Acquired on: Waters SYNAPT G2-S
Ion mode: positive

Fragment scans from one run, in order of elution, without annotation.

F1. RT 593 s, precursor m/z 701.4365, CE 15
mz,RelativeIntensity [%]
701.4393,100.0
673.4214,44.3
89.0604,37.6
687.9240,36.8
418.3046,33.3
184.0729,32.1
671.2577,32.1
653.4096,31.9
690.2463,31.9
460.2804,31.6
693.2816,31.6
681.4177,30.5
698.4412,30.3
509.3118,29.1
616.2174,29.1
659.7944,28.6
672.7604,28.2
692.7526,27.8

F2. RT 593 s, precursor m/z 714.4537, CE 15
mz,RelativeIntensity [%]
714.4437,100.0
714.4617,68.2
522.8189,42.8
690.8667,36.7
494.0349,33.0
698.1892,31.2
703.8363,30.3
635.4022,28.7
593.3484,28.7
683.2515,26.9
704.0303,26.9
607.1105,26.6
705.1033,26.3
493.2987,24.5
623.8625,24.5
89.0621,24.0
427.9259,23.5
652.0923,23.5

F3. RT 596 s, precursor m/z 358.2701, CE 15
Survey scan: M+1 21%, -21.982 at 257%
mz,RelativeIntensity [%]
358.2696,100.0
121.0987,19.4
104.0568,19.1
180.0545,17.2
186.1046,15.7
145.0644,15.3
239.1016,15.3
312.8898,13.8
167.9893,13.5
315.1344,13.1
247.1927,12.7
270.1599,12.0
66.8885,11.6
81.0702,10.5
275.1520,10.1
342.6740,10.1
273.1503,9.7
157.0978,9.6

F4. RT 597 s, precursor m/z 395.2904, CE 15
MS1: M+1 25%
mz,RelativeIntensity [%]
395.2900,100.0
337.2498,1.5
357.2066,1.0
135.1184,0.7
286.1950,0.6
333.3047,0.6
91.0536,0.5
376.7892,0.5
338.2465,0.5

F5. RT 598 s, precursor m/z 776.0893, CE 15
mz,RelativeIntensity [%]
735.4569,100.0
89.0597,58.5
750.4603,52.8
490.0538,48.9
689.6584,48.9
736.5679,48.2
754.0829,47.5
756.3320,45.8
744.4766,45.1
765.2726,44.4
760.6384,42.6
717.2617,42.3
766.1276,42.3
501.8913,41.9
738.4523,41.9
584.9937,40.1
601.7149,40.1
762.0754,40.1

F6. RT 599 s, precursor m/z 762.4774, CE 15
mz,RelativeIntensity [%]
762.4714,100.0
89.0598,22.9
450.0695,19.4
184.0727,18.5
731.4378,17.6
735.3467,16.4
677.6929,13.4
718.8826,13.2
132.9734,13.0
679.7450,12.9
751.7739,12.7
750.9352,12.2
724.9464,12.0
736.2624,11.9
729.1138,11.4
562.9960,11.3
710.1119,11.3
751.5882,11.2

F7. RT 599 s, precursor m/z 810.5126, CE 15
mz,RelativeIntensity [%]
808.9027,100.0
768.2932,82.9
602.6910,68.6
184.0737,67.0
722.3542,55.4
666.4238,53.2
730.1552,53.2
424.4079,52.6
777.2910,52.0
771.2286,51.7
397.8961,49.7
800.4880,48.6
659.7326,48.0
89.0597,47.4
779.8593,46.3
779.2983,44.6
785.3130,44.0
806.8354,43.4

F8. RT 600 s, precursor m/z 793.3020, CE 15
mz,RelativeIntensity [%]
250.1766,100.0
743.6254,43.4
791.6993,43.0
266.1695,42.4
282.8506,36.8
719.0034,36.5
696.2143,35.5
574.0084,33.9
426.1034,30.9
779.7867,29.6
592.3761,28.9
751.4686,28.6
439.0249,27.9
670.7266,27.9
738.4491,27.9
791.6802,27.7
650.4238,27.3
598.5646,27.0

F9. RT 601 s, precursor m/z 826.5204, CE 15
mz,RelativeIntensity [%]
826.5179,100.0
814.5061,19.3
811.7634,16.2
801.8256,13.4
814.0015,13.4
700.4431,12.9
822.8430,10.0
786.8521,9.9
798.0897,9.8
822.1252,9.6
808.0121,9.4
605.3797,9.3
817.7160,9.3
602.3854,9.2
750.2170,8.2
815.9130,8.2
780.2400,8.1
725.9033,7.9

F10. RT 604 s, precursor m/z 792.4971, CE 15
mz,RelativeIntensity [%]
362.3030,100.0
792.4894,66.4
250.1792,57.6
491.3011,53.2
250.1720,44.0
733.3651,41.2
736.4671,40.4
599.8877,40.0
587.3640,39.6
519.2878,38.4
765.0994,38.0
771.2393,38.0
89.0591,36.6
750.9589,36.0
178.1187,34.4
449.8813,33.2
790.1731,32.8
619.1956,32.4

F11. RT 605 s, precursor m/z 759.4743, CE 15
mz,RelativeIntensity [%]
759.4714,100.0
89.0601,66.0
710.2664,61.2
184.0759,59.3
756.0012,57.1
739.2233,48.6
514.3088,43.0
627.3964,43.0
716.6957,43.0
709.7220,36.3
540.5702,36.0
680.9285,34.1
756.5036,34.1
729.8454,31.5
489.3003,30.4
403.9019,29.7
354.2132,29.3
668.0677,28.9

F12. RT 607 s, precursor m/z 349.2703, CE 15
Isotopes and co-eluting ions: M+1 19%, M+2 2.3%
mz,RelativeIntensity [%]
349.2694,100.0
330.7046,1.2
107.0872,1.1
258.0785,1.1
324.0936,1.0
271.1745,0.7
61.9727,0.7
121.0434,0.7
331.7831,0.6
313.9058,0.6
99.9205,0.6
317.9042,0.6
202.9610,0.6
156.0450,0.5
219.7987,0.5
240.8338,0.5
179.9736,0.5
224.2242,0.5

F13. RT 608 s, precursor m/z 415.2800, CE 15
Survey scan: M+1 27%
mz,RelativeIntensity [%]
355.2590,100.0
356.2633,28.2
415.2776,25.3
357.2669,5.5
95.0864,4.0
357.2588,3.6

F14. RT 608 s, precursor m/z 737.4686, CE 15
mz,RelativeIntensity [%]
737.4678,100.0
645.9147,32.7
706.7796,31.3
726.8555,28.6
186.1236,24.7
410.7431,24.1
701.9833,23.1
709.4268,22.5
710.2664,22.1
555.5905,21.7
724.4556,21.7
471.5416,21.5
717.1001,19.8
726.5037,19.4
717.7779,19.2
666.4227,19.0
689.4180,18.6
173.1016,18.4

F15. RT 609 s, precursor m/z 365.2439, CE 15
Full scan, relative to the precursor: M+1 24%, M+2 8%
mz,RelativeIntensity [%]
145.1873,100.0
308.2357,80.4
157.0841,69.6
244.0235,53.6
211.0008,51.8
161.1310,51.4
148.0312,50.0
273.9028,48.2
208.1248,44.7
361.9845,42.8
319.2245,40.7
326.9644,37.5
231.0156,35.7
319.2180,34.3
279.1628,32.2
164.1215,30.1
203.9338,26.8

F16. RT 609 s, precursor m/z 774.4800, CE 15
mz,RelativeIntensity [%]
774.4904,100.0
774.4699,54.4
764.3737,20.2
527.3301,17.0
767.8101,14.1
432.2552,13.6
540.3278,13.5
759.0781,13.4
740.8192,12.7
634.2720,12.2
772.7603,11.9
764.4486,11.6
582.3716,11.1
613.0312,10.5
729.6556,10.4
770.8978,10.2
762.0662,9.9
706.1929,9.7

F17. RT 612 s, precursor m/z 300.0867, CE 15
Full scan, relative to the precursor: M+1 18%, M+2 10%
mz,RelativeIntensity [%]
300.0878,100.0
224.0573,71.9
224.0517,60.9
223.0434,54.9
230.0020,51.9
137.0199,40.9
257.0279,38.9
256.1158,36.0
107.8674,34.8
147.1019,31.0
230.0134,31.0
259.0280,29.0
242.2420,27.0
208.1114,26.0
190.0344,24.0
256.0193,23.0
162.0367,22.8
218.0081,22.0

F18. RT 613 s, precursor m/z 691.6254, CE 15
mz,RelativeIntensity [%]
691.6309,100.0
681.1097,21.6
615.3763,20.1
89.0606,18.2
682.5529,13.8
680.4106,12.8
455.0781,12.3
678.0821,12.1
655.4004,12.0
461.2910,11.5
677.9537,11.5
592.1144,11.2
682.8295,10.7
675.3922,10.3
675.4163,10.3
662.1522,9.9
455.4376,9.4
597.3754,9.4

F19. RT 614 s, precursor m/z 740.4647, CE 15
mz,RelativeIntensity [%]
731.7919,100.0
731.2815,77.6
701.9437,77.2
646.3951,60.7
726.8194,55.4
493.4592,54.8
738.4514,52.7
712.6474,49.3
713.5825,48.5
729.8510,47.7
538.6702,45.6
713.1598,44.7
599.0106,43.9
712.2496,43.9
720.3026,43.9
668.2533,42.6
735.0977,42.2
727.0799,40.1

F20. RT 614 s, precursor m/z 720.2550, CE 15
mz,RelativeIntensity [%]
709.4415,100.0
699.7674,54.6
566.5491,47.1
153.8171,40.5
701.9219,40.5
705.8629,40.2
709.0962,39.6
667.9086,38.9
243.1469,38.3
456.0673,37.6
535.3531,36.0
675.4321,35.0
665.4144,34.3
686.6288,33.3
695.5951,32.4
695.2896,32.0
711.4437,32.0
671.8294,31.4

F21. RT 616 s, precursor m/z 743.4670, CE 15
mz,RelativeIntensity [%]
743.4615,100.0
712.4282,73.7
733.4493,68.5
659.6147,60.0
578.6730,59.4
578.3692,46.8
465.9494,45.1
731.9613,43.9
672.6218,42.7
734.1063,42.1
741.7136,40.3
705.1492,39.5
741.8755,37.6
741.4545,37.1
555.1055,36.7
733.6138,35.9
417.2466,35.1
635.9995,34.6

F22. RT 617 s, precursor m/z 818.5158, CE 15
mz,RelativeIntensity [%]
818.5252,100.0
808.4763,89.7
626.9811,79.8
806.7285,79.8
544.3309,72.9
656.3836,69.9
818.5122,62.0
534.8157,59.3
577.8528,57.7
802.9092,57.0
806.2952,57.0
789.0025,53.2
810.7560,51.7
698.3713,50.9
375.1993,46.4
790.9432,46.4
746.5767,45.6
757.9225,45.6

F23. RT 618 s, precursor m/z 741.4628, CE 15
mz,RelativeIntensity [%]
741.4621,100.0
733.6255,22.9
616.3903,22.1
656.0586,20.9
685.0550,19.7
486.7827,16.7
486.7033,15.0
715.7932,14.8
739.9615,14.6
403.2434,14.0
658.7278,13.6
186.1267,13.4
621.6353,13.4
643.5732,13.4
639.1562,13.0
689.7444,12.8
685.9504,12.6
619.4202,12.5

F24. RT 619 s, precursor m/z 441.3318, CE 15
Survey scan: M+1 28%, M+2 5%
mz,RelativeIntensity [%]
441.3314,100.0
381.3116,10.7
283.0379,5.3
174.0931,3.4
119.8381,3.2
430.3794,3.0
86.0942,3.0
97.0619,2.8
227.0228,2.5
315.2156,2.5
122.9564,2.5
113.1094,2.4
348.8251,2.4
371.2228,2.3
184.9371,2.1
177.9876,2.0
351.1946,2.0
372.7428,2.0

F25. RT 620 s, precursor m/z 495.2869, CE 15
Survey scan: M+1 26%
mz,RelativeIntensity [%]
495.2885,100.0
124.0518,3.0
160.0857,2.6
385.1595,2.6
439.3190,2.5
65.0407,2.5
83.0848,2.4
227.1210,2.4
463.1421,2.4
460.2822,2.3
435.2875,2.2
288.7340,2.1
287.7711,2.0
407.4692,2.0
151.0529,1.9
184.0744,1.9
381.2399,1.8
413.2094,1.8

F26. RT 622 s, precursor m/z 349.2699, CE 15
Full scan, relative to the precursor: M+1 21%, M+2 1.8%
mz,RelativeIntensity [%]
97.0998,100.0
196.2059,83.7
262.1101,73.5
133.1033,71.4
340.4177,61.2
240.2314,59.2
212.2004,55.1
155.0854,53.1
333.2779,53.1
67.0550,46.9
224.1397,42.8
267.1408,40.6
119.0836,38.8
142.1201,38.8
173.1319,38.8
216.8367,38.8
249.0818,36.7
149.0316,34.7

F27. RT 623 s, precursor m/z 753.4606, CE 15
mz,RelativeIntensity [%]
753.4647,100.0
741.4545,8.2
683.6457,7.9
732.2738,7.0
89.0584,6.8
627.8846,6.6
721.0582,6.4
741.6269,6.2
644.2313,6.1
732.8826,5.9
608.0594,5.8
675.4213,5.7
726.8457,5.3
741.2452,5.3
743.6819,5.3
196.1112,5.2
537.1093,5.1
719.9645,5.0

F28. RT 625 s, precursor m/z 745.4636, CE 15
mz,RelativeIntensity [%]
745.4556,100.0
732.8523,53.3
735.6494,38.5
736.2834,38.2
687.4340,37.2
724.9068,36.9
670.0748,34.8
725.2674,34.5
607.6155,33.0
721.4462,32.7
651.9145,30.6
699.9315,30.0
731.2108,29.4
186.1252,28.8
733.7853,28.5
665.4092,28.2
686.4358,28.2
431.2726,28.0

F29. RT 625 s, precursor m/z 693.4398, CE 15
mz,RelativeIntensity [%]
674.5223,100.0
693.4377,91.8
680.4177,67.6
685.1393,66.2
688.7498,66.2
660.7536,64.7
691.8170,64.7
680.2085,63.7
685.4185,57.0
665.7612,56.5
686.2388,54.1
688.1689,54.1
445.2700,52.6
671.9758,52.2
677.7700,49.3
684.9236,47.3
684.7526,45.4
677.9093,44.0

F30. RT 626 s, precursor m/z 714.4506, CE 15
mz,RelativeIntensity [%]
696.7137,100.0
509.9764,73.5
680.7057,69.2
700.4297,68.7
703.4442,67.8
694.4489,61.6
614.6232,60.7
417.7523,57.3
680.6242,55.4
374.2206,53.6
472.4779,52.1
705.7146,49.8
705.0919,48.3
685.4288,47.6
89.0589,46.9
598.3727,45.5
680.7465,45.5
447.2794,45.0

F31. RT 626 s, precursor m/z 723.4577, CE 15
mz,RelativeIntensity [%]
723.4625,100.0
498.1407,32.2
712.4173,24.9
702.4055,23.1
584.8721,20.5
704.9353,20.5
581.9343,18.8
555.3372,18.5
697.2791,18.5
687.4210,18.3
712.4584,18.0
705.1699,17.1
607.8852,16.4
89.0600,16.0
571.3517,15.4
584.0181,15.4
694.6025,15.4
200.1182,15.2

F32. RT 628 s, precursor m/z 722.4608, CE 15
mz,RelativeIntensity [%]
694.9265,100.0
706.0424,85.2
710.0413,79.8
606.3711,68.7
709.4514,67.3
719.4698,66.3
720.7808,66.3
566.8601,64.8
715.6877,59.5
706.4276,55.8
697.7584,47.9
620.4742,45.5
504.3123,45.2
499.3050,44.0
503.9803,44.0
584.3646,44.0
645.9111,44.0
692.4781,42.6

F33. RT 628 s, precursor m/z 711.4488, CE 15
mz,RelativeIntensity [%]
711.4407,100.0
692.4369,56.1
697.8347,38.1
577.3434,29.3
641.5659,29.1
578.3469,25.5
701.9435,25.5
702.8228,24.3
702.6053,24.0
618.5712,23.1
703.5676,23.1
380.9708,22.3
704.0076,22.3
646.3832,21.8
667.2119,21.6
703.1508,21.1
544.0024,20.1
692.1040,20.1

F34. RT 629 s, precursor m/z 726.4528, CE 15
mz,RelativeIntensity [%]
726.4545,100.0
716.9396,27.1
715.0456,21.2
705.7189,19.9
380.7348,19.0
715.2667,17.8
707.2870,16.7
665.9168,16.3
694.8332,15.8
423.7650,11.6
716.4338,11.3
714.6475,11.1
718.7759,11.1
714.6007,10.9
623.3646,10.8
570.0900,10.3
529.3268,10.0
724.5560,9.8

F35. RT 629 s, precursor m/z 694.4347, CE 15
mz,RelativeIntensity [%]
694.4325,100.0
579.6299,10.7
657.3937,9.3
369.7132,8.5
540.3375,7.9
651.3978,7.6
618.7878,7.4
665.1716,7.4
460.9435,6.9
685.5887,6.9
534.6501,6.4
686.6037,6.1
683.2116,5.7
683.2514,5.5
133.0850,5.5
469.9557,5.5
656.1913,5.3
669.2591,5.3

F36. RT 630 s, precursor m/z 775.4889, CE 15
mz,RelativeIntensity [%]
738.4612,100.0
773.8876,76.1
651.7956,75.0
618.2308,71.8
765.0764,69.6
764.4783,68.0
744.2490,67.4
744.2691,63.3
663.0015,62.0
759.7374,57.6
734.7331,57.1
760.2177,56.5
607.3802,55.5
681.9003,54.4
768.0529,50.6
753.2845,50.0
461.5285,48.9
750.3658,47.8

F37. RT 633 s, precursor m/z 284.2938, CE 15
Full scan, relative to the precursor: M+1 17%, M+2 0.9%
mz,RelativeIntensity [%]
284.2939,100.0
254.0114,2.9
216.8375,2.4
125.0933,2.1
130.1222,1.7
171.1462,1.6
229.7492,1.4
112.0635,1.4
281.2534,1.3
166.0647,1.3
158.1322,1.1
210.1252,1.1
236.0408,1.1
257.1483,1.1
258.1516,1.0
242.2395,1.0
65.0386,0.9
238.0480,0.9

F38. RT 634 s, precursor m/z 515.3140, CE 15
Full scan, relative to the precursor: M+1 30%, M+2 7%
mz,RelativeIntensity [%]
455.2934,100.0
515.3138,51.7
456.2969,42.1
457.3040,8.7
457.2891,7.6

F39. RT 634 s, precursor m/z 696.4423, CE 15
mz,RelativeIntensity [%]
687.7711,100.0
667.8159,88.2
686.8610,87.1
687.4307,87.1
475.0944,81.7
646.4009,69.2
457.7838,66.8
578.3624,62.0
682.4312,60.2
685.9237,57.2
544.4171,51.9
544.4377,51.3
423.7649,50.7
686.4354,50.7
694.9205,50.1
343.8640,49.5
610.3824,48.9
642.1848,48.9

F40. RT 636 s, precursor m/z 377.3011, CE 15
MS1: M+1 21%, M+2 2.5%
mz,RelativeIntensity [%]
377.3017,100.0
140.0526,3.8
344.8051,2.2
139.9123,1.7
115.0909,1.6
54.0812,1.5
66.0011,1.4
237.1064,1.4
299.6987,1.3
219.9081,1.2
135.9319,1.2
125.0295,1.1
361.7048,1.1
196.8528,1.1
346.2980,1.1
186.8886,1.0
225.1857,1.0
69.9744,1.0

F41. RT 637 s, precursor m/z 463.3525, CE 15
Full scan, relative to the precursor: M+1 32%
mz,RelativeIntensity [%]
463.3534,100.0
326.0376,0.7
357.2602,0.7
174.9368,0.6
384.7203,0.6
275.1660,0.6
294.3145,0.6
385.2871,0.6
426.2385,0.5
320.3190,0.5

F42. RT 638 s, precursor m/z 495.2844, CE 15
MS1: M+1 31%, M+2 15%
mz,RelativeIntensity [%]
495.2853,100.0
383.4722,23.0
403.4846,12.6
464.1682,12.3
448.8339,11.7
95.8748,10.1
104.1078,9.4
127.0574,8.8
366.0739,8.2
376.3946,8.2
147.1205,8.1
274.9965,7.9
478.3200,7.9
161.0948,7.3
345.1844,7.3
176.9395,7.3
184.0743,6.9
212.0782,6.6

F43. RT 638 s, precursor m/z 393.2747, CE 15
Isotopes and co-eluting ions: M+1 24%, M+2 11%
mz,RelativeIntensity [%]
189.0965,100.0
189.9190,75.3
190.1199,43.2
124.0178,40.5
260.1113,38.3
307.1534,37.0
151.1450,32.1
353.2949,30.9
360.8531,29.6
376.2081,29.6
122.0593,28.4
352.1539,23.5
90.9751,21.0
353.0342,18.5
393.2703,18.5

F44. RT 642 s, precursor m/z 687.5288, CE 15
mz,RelativeIntensity [%]
627.5074,100.0
687.5275,83.6
628.5110,46.3
629.5151,14.6
677.0197,9.9
672.1822,8.2
675.4143,7.8
677.2180,6.9
628.5280,6.7
665.2438,6.1
471.7892,5.8
650.8087,5.7
657.7375,5.6
670.7381,5.6
469.7972,5.5
571.3486,5.4
600.3031,5.4
675.0748,4.7

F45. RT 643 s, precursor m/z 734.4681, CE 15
mz,RelativeIntensity [%]
734.4625,100.0
727.8643,26.9
723.6433,26.3
717.8510,26.1
547.3447,25.5
732.8411,23.5
724.2666,22.8
708.1085,21.4
603.5764,20.8
721.6149,20.6
711.9223,19.3
726.7107,18.7
684.4240,17.8
661.9492,17.6
708.6473,17.6
709.1823,17.6
720.8509,17.2
711.4538,17.0

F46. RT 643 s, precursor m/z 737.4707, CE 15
mz,RelativeIntensity [%]
730.8574,100.0
716.9825,91.0
725.2728,80.9
495.9032,72.6
706.4414,72.6
709.4391,70.7
724.2118,70.7
588.3560,67.5
603.5777,66.2
716.4429,64.3
718.4378,59.2
737.4803,56.7
688.8224,56.0
441.9330,55.4
688.9183,52.2
573.8744,50.3
607.0298,50.3
642.9781,50.3

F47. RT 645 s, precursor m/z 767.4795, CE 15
mz,RelativeIntensity [%]
767.4769,100.0
757.5843,30.9
730.0664,28.0
760.9691,26.2
728.1951,24.8
730.0993,19.6
765.0142,19.4
480.9573,19.2
752.7271,19.2
684.8058,18.9
735.7399,18.5
749.4793,18.5
764.5988,18.0
570.3613,17.8
756.0668,17.6
738.4761,17.5
755.1647,17.5
717.4209,17.1

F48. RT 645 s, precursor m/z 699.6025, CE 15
mz,RelativeIntensity [%]
688.4387,100.0
689.9415,90.2
682.7191,79.0
689.2235,75.1
562.3419,73.2
682.2628,61.5
699.6041,58.5
688.8266,56.1
690.6049,55.6
557.3550,47.3
599.8791,45.4
672.4285,43.4
87.0458,42.9
621.3760,42.9
686.4312,41.5
688.2253,41.0
432.2650,39.0
665.7548,39.0

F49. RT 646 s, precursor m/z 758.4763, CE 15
mz,RelativeIntensity [%]
758.4772,100.0
746.6555,27.9
747.2590,27.4
744.4644,25.1
746.6666,22.9
748.6452,22.6
726.4650,22.5
746.3035,19.9
741.9548,16.9
708.8328,16.6
720.2131,16.4
726.5946,16.1
746.0415,15.8
747.0603,15.5
745.2381,14.8
747.6594,14.7
744.0685,14.2
723.5590,14.0

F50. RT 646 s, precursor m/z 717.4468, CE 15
mz,RelativeIntensity [%]
717.4481,100.0
707.1002,21.0
707.2560,19.2
503.1301,17.2
655.1143,16.7
646.6588,15.9
682.1601,15.6
676.9122,14.3
706.9325,14.2
715.7695,13.9
715.6244,13.7
670.2052,12.4
701.4575,12.3
708.2170,11.9
655.3970,11.4
638.9980,11.1
697.4462,10.7
606.7158,10.5

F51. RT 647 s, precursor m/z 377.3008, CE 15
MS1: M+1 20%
mz,RelativeIntensity [%]
377.3056,100.0
260.9861,97.2
225.9914,84.7
120.0558,64.8
330.9397,62.3
119.9247,54.8
178.0807,54.8
209.0961,39.9
320.2999,39.9
126.0591,37.4
142.8368,37.4
294.2771,37.4

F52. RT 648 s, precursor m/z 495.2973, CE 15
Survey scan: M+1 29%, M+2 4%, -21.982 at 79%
mz,RelativeIntensity [%]
495.2957,100.0
441.9915,1.6
51.0394,1.2
116.0210,1.2
90.9781,1.2
130.0773,1.1
122.9230,1.1
380.1563,1.0
134.9685,1.0
323.1761,0.9
345.2423,0.9
107.0835,0.9
222.7496,0.9
236.9066,0.9
137.0931,0.9
324.2079,0.9
242.8148,0.8
476.4654,0.8

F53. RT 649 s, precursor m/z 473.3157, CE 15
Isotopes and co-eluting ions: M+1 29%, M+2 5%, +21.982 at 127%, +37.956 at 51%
mz,RelativeIntensity [%]
361.1900,100.0
249.0671,90.8
305.1299,50.8
417.2539,30.4
362.1964,27.4
306.1311,20.4
250.0676,6.9
418.2666,6.0
473.3135,4.1
251.0739,3.9
330.9089,3.8
389.4377,3.8
334.8086,3.5
418.2502,3.3
213.8116,3.2

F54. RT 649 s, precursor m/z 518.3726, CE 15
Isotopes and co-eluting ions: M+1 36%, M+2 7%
mz,RelativeIntensity [%]
361.1909,100.0
249.0690,18.4
305.1302,17.2
362.1950,14.5
473.3251,11.9
362.1879,11.5
250.0729,10.3
473.3148,9.3
418.2579,9.2
419.2540,7.0
417.2449,6.9
417.2652,6.6
417.2545,5.5
306.1281,5.5
385.9074,4.5
260.0266,3.8

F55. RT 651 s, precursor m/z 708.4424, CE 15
mz,RelativeIntensity [%]
698.8661,100.0
696.9449,89.0
89.0597,76.7
682.2598,74.2
690.4340,71.8
706.7220,71.8
694.6268,68.1
460.7815,67.5
461.0295,64.4
683.0056,64.4
671.6361,63.8
697.7695,63.2
695.5775,62.6
698.2334,60.8
697.4407,59.8
694.0343,58.3
694.7054,57.7
697.8190,57.3

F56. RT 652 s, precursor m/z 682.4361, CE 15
mz,RelativeIntensity [%]
670.4275,100.0
670.6266,97.2
672.2135,81.4
653.2324,68.3
580.8616,67.6
632.8796,66.3
654.3428,61.1
480.9709,60.4
662.8795,60.4
676.0834,59.1
544.0001,57.8
565.7523,56.5
643.9206,56.5
669.8018,49.9
671.2166,49.2
666.7226,48.6
668.2191,48.6
461.7885,47.3

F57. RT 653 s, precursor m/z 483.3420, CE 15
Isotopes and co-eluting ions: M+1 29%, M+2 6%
mz,RelativeIntensity [%]
423.3207,100.0
483.3426,38.0
424.3252,34.7
425.3279,4.2

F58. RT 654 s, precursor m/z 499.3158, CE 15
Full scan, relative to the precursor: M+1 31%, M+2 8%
mz,RelativeIntensity [%]
499.3116,100.0
261.9792,17.7
291.6883,12.3
267.0585,10.8
300.1838,10.8
116.9144,9.6
456.4157,9.6
298.7025,9.3
296.0869,8.7
366.4334,8.4
432.3551,8.1
451.8119,8.1
388.8249,7.2
284.7834,6.6
249.8479,6.3
171.1150,6.0
307.7323,6.0
481.1612,6.0

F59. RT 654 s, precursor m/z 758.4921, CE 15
mz,RelativeIntensity [%]
537.9195,100.0
731.1709,91.6
377.2320,78.5
343.2084,72.9
673.6768,68.2
558.0825,66.4
545.3273,63.5
529.9789,60.7
571.3356,60.7
637.1730,60.7
445.2893,58.9
578.7407,58.9
627.3785,56.1
523.9717,54.2
464.9648,53.2
425.9317,52.4
588.4111,51.4
643.3998,51.4

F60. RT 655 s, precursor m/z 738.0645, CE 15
mz,RelativeIntensity [%]
699.4332,100.0
660.4003,65.0
738.0549,61.6
326.9559,50.3
724.8137,50.3
538.0767,49.7
595.8616,46.3
494.3026,43.5
704.9409,41.2
548.6938,39.0
724.0375,38.4
738.0727,36.2
615.8740,35.0
642.4059,35.0
724.7846,33.3
534.6403,32.2
517.6187,31.6
535.0694,31.6

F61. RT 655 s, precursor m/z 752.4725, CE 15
mz,RelativeIntensity [%]
741.8652,100.0
752.4685,91.5
750.4677,64.0
729.4640,52.7
591.8708,41.5
539.0760,41.0
680.4117,36.0
642.9324,34.2
688.9359,33.8
646.0469,33.3
461.9435,32.0
689.1026,31.5
186.1290,29.7
747.3906,28.4
542.8376,26.6
391.2354,24.8
583.6960,24.8
584.6816,24.3

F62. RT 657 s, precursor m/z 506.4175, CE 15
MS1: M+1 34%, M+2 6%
mz,RelativeIntensity [%]
178.1135,100.0
418.3711,100.0
91.0537,98.4
119.0856,96.3
416.2676,93.8
382.8800,72.3
373.3955,66.2
497.9640,66.2
432.2606,60.0
86.9098,56.9
121.9319,56.9
418.0847,55.4
342.3162,52.3
466.3753,52.3
137.1170,52.2
50.9730,49.2
315.9183,47.7
463.7303,47.7

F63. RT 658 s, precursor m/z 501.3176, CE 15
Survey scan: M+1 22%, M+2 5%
mz,RelativeIntensity [%]
437.2687,100.0
184.8890,63.8
407.0128,56.5
302.9099,49.3
254.1423,46.4
340.2724,42.0
379.2684,42.0
295.2000,37.7
396.8693,34.8
177.0819,31.9
90.0186,30.4
469.5510,29.0
331.1092,27.5
182.1181,23.2
263.0845,21.7
271.1541,21.7
413.0879,21.7
142.1293,20.3

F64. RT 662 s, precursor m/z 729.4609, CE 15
mz,RelativeIntensity [%]
729.4562,100.0
702.8173,37.1
493.9798,30.2
717.9997,28.2
721.7286,27.1
712.1978,24.9
595.3740,20.0
293.1818,19.2
294.1760,18.8
725.5941,18.0
701.2211,17.8
719.6111,17.2
717.8503,17.1
717.2489,16.3
598.9002,15.9
101.0952,15.9
119.1620,15.7
726.3456,14.7

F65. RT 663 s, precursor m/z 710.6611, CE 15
mz,RelativeIntensity [%]
699.5923,100.0
682.2675,91.2
688.0937,85.6
673.6414,78.6
699.7680,78.0
701.9448,71.7
673.1432,70.5
489.4825,67.3
407.2472,62.9
639.6703,61.7
674.0308,59.8
684.0293,59.1
473.9613,58.5
702.2694,57.9
674.6123,54.9
684.5947,52.2
687.9219,52.2
671.6954,48.4

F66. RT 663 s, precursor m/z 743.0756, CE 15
mz,RelativeIntensity [%]
732.4527,100.0
736.5219,53.1
702.8426,51.0
719.6990,47.8
711.5987,46.1
729.4669,40.3
455.9457,39.9
685.5504,39.5
726.9799,39.2
589.9576,39.1
703.0333,38.3
723.4485,37.5
646.9093,35.8
707.0778,35.8
726.7108,35.8
693.3321,34.2
608.1119,33.8
672.4126,33.8

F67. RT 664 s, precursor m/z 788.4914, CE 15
mz,RelativeIntensity [%]
788.4864,100.0
184.0741,63.8
740.9624,38.0
766.5615,38.0
786.8194,33.8
767.4658,28.9
758.1520,28.4
726.7740,27.2
780.2086,23.8
724.4918,23.3
770.0397,23.0
776.7075,22.7
779.4944,22.7
637.1331,21.8
774.7568,21.8
670.4280,21.6
744.4755,21.0
741.4854,20.1

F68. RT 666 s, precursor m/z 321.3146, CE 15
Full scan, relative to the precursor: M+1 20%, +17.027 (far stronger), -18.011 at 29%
mz,RelativeIntensity [%]
123.1160,100.0
71.9864,70.6
240.0185,60.3
90.0576,44.1
181.0770,35.3
222.9025,35.3
184.0985,33.8
256.7632,33.8
128.1083,33.7
157.1172,32.3
170.1051,32.3
227.1541,30.9
292.6886,30.9
109.0995,29.4
95.0865,27.9
303.3020,23.5
142.8565,22.1

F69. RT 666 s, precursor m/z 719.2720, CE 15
mz,RelativeIntensity [%]
708.6423,100.0
704.9597,96.6
577.3596,67.6
682.2426,64.2
664.4216,58.5
513.3101,57.4
706.2477,51.2
717.6504,47.7
719.2798,46.6
702.4482,43.8
411.9169,43.2
683.7607,42.1
717.4340,42.1
709.2798,41.5
650.4089,40.9
705.4380,40.4
690.9268,39.8
709.1781,39.2

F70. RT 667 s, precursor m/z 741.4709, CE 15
mz,RelativeIntensity [%]
741.4688,100.0
669.0391,25.5
709.4363,20.8
729.2563,20.1
733.4660,19.0
711.6597,18.3
726.4545,18.3
710.3751,17.7
703.7033,17.6
732.8452,16.9
737.7521,16.5
695.7620,14.7
613.3980,14.4
709.7013,13.8
590.3821,13.7
684.1550,13.7
705.6985,13.1
704.4526,12.8

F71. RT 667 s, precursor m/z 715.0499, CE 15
mz,RelativeIntensity [%]
589.3728,100.0
662.9083,87.3
663.0046,71.8
687.4037,70.5
631.3922,69.8
677.2125,69.1
606.5808,65.1
704.6806,63.1
580.8652,59.1
615.1818,57.7
701.6150,53.0
707.4279,52.8
715.0568,51.7
694.0868,50.3
354.8907,49.7
705.2952,49.7
402.2440,49.0
682.2337,49.0

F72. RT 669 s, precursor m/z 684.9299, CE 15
mz,RelativeIntensity [%]
672.7641,100.0
663.8380,81.3
505.3349,52.5
660.9177,51.6
677.6966,49.8
638.4267,48.4
521.7222,47.1
572.5174,47.1
677.2699,46.1
684.9320,46.1
672.1921,45.2
678.3707,44.3
199.0930,40.2
655.7532,37.5
670.0842,37.5
645.4029,35.2
675.2477,35.2
678.1187,35.2

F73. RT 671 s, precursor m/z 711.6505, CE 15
mz,RelativeIntensity [%]
627.0519,100.0
708.3467,71.8
701.9445,71.2
694.4197,66.9
703.4161,66.9
149.8437,64.4
701.4202,60.1
701.4838,59.5
438.2752,52.8
626.2568,52.8
581.3746,51.5
701.6104,49.1
359.2216,47.9
676.8148,47.2
709.9482,46.0
711.6419,45.2
700.0406,41.7
669.4200,41.1

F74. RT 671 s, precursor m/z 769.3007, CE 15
mz,RelativeIntensity [%]
753.2678,100.0
449.5243,53.4
756.7882,46.6
527.8050,44.2
756.2889,43.7
402.2567,43.2
761.9233,40.3
537.3379,39.8
611.3800,38.8
658.6777,38.8
744.5262,38.8
568.6755,36.4
621.1571,36.4
747.9665,36.4
730.6420,34.0
753.1219,33.6
522.3213,33.5
752.2295,31.5
